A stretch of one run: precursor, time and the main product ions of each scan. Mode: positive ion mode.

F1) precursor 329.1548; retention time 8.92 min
trace: 306.9939. minor: 289.1600; 270.2680; 263.8841; 83.0101; 267.1093; 327.2144; 282.8109; 290.8281; 327.2540. dominant: 329.1556.

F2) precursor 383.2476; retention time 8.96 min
trace: 315.1597; 197.1009. minor: 192.0009; 344.2100; 111.0748; 235.1317; 303.3006; 381.1883; 191.0767; 285.1635; 107.9530. major: 317.2196; 315.2191. dominant: 342.2176.

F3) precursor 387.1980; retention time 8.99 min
minor: 216.9716; 219.0955; 344.1960; 304.3015; 311.1431; 184.0971; 247.1202; 354.3731; 345.2058; 283.1469; 385.3462; 101.0435; 233.1775; 311.1734. major: 80.9482; 339.3499; 385.2526. dominant: 387.1968.

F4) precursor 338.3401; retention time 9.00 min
minor: 152.1494; 177.1573; 237.1862; 111.0794; 231.0952; 142.1193; 303.3160; 198.1313; 298.3016; 220.2153; 82.0886; 323.3155. major: 321.3132. dominant: 338.3449.

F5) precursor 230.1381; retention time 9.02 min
minor: 204.0688; 189.0728. dominant: 230.1386.

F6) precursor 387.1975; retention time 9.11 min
minor: 385.2547; 385.1741; 339.3435; 341.1915; 342.7723. dominant: 387.1948.

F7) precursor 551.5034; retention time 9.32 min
minor: 99.0790; 489.2805; 549.4910; 95.0831; 250.1347; 305.2403; 491.4503; 549.2457. dominant: 551.5009.

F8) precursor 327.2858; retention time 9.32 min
minor: 261.9007. dominant: 327.2880.

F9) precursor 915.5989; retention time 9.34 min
trace: 251.1240; 249.1583; 675.3983; 262.1739; 646.5586; 195.0053; 451.9341; 405.1461; 525.3151; 351.1743; 356.8195; 511.3292; 327.2876; 252.1540; 255.1285; 233.1750; 674.3741; 523.3827; 583.9308; 367.1035; 347.0992; 753.5416; 300.8708; 795.6454. minor: 645.3442; 686.4377; 646.3482. dominant: 915.6039.

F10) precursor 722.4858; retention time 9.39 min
minor: 496.2669; 607.3763; 440.2034; 608.3957; 495.2219; 685.3812; 233.0249; 101.0699; 555.1663; 299.2451; 251.0493; 341.2156; 495.1797; 549.4826; 552.2871; 553.3177. major: 327.0773; 551.3286; 552.5120; 383.1351; 495.2595; 551.5014; 439.1966; 685.4486; 384.1519; 607.4101; 664.4464. dominant: 663.4529.

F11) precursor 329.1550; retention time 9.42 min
minor: 270.2806; 266.0546; 283.1463; 180.1098. dominant: 329.1593.

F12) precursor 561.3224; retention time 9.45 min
trace: 367.3095. minor: 489.2403; 223.8756; 310.3072; 515.3198; 192.9059; 420.0009; 275.1539; 403.6883; 473.2606; 559.4714; 559.5313; 559.1237; 308.2914; 559.5134. dominant: 559.3814.

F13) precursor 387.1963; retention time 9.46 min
trace: 385.2508. minor: 172.0560; 385.2174; 327.1389; 384.2778; 220.1063; 362.8091; 229.0859; 341.1846; 380.0600; 181.1236. dominant: 387.1973.

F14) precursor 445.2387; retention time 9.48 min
minor: 402.1053; 402.1309; 295.1555. major: 423.9826; 359.0356; 400.2323. dominant: 341.0044; 260.2181; 217.0152; 338.2054; 443.3449; 285.1178.

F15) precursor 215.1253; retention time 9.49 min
minor: 186.9680. dominant: 215.1218.

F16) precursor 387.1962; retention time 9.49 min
minor: 121.0587; 385.2397; 171.1013; 323.1738; 385.1843; 338.3399. dominant: 387.1978.

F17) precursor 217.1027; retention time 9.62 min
minor: 217.0794; 216.1331; 217.1632. dominant: 217.1022.

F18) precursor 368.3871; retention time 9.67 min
trace: 193.1938; 149.0106. minor: 240.1972; 310.1319; 366.3386; 183.0677; 121.1054; 321.3040; 199.1097; 352.0647; 366.1657. dominant: 368.3836.

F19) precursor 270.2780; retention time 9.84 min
minor: 171.1265; 252.0786; 254.2430. dominant: 270.2758.

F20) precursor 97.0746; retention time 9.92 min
minor: 97.0144; 96.0443. dominant: 97.0758.

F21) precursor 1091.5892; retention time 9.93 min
minor: 226.9499; 433.9996; 909.1480; 916.5806; 655.3775; 729.2869; 441.0889; 198.9707; 1055.6394; 555.8492; 373.8674; 430.9124; 1028.8311; 663.7562; 646.3436; 673.3508; 1055.7264; 821.3155; 849.2568; 927.2844; 242.9189; 519.0834; 898.6007; 1068.3856; 325.2112. major: 915.6013; 645.3499. dominant: 1091.5831.

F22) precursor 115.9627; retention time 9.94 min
trace: 93.9563; 94.1852. dominant: 115.9617.

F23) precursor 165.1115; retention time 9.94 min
minor: 142.9683. major: 143.9731; 148.0829. dominant: 165.1105.

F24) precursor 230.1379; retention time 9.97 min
trace: 218.9344. minor: 148.0968; 95.0850; 135.9689. dominant: 230.1354.

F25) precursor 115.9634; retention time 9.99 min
major: 97.9512. dominant: 115.9594.

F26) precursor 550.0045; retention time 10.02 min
minor: 95.0090; 431.9437; 238.9559; 245.9406; 545.9555; 131.9712; 509.0111; 526.9886; 250.9119; 411.9366; 508.7670; 113.9652; 319.8903; 115.9348; 248.8857; 433.9615; 251.9495; 342.9069; 374.7561; 228.9114; 304.9026; 320.9134; 365.8283; 508.9800; 341.9461. major: 321.9298; 133.9687. dominant: 115.9577.

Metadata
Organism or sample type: Staphylococcus aureus
MS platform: maXis
Preparation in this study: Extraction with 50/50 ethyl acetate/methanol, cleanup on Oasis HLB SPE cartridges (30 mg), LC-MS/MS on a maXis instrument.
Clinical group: atopic dermatitis
Extract: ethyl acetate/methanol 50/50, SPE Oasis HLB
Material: bacterial isolate extract
Dataset: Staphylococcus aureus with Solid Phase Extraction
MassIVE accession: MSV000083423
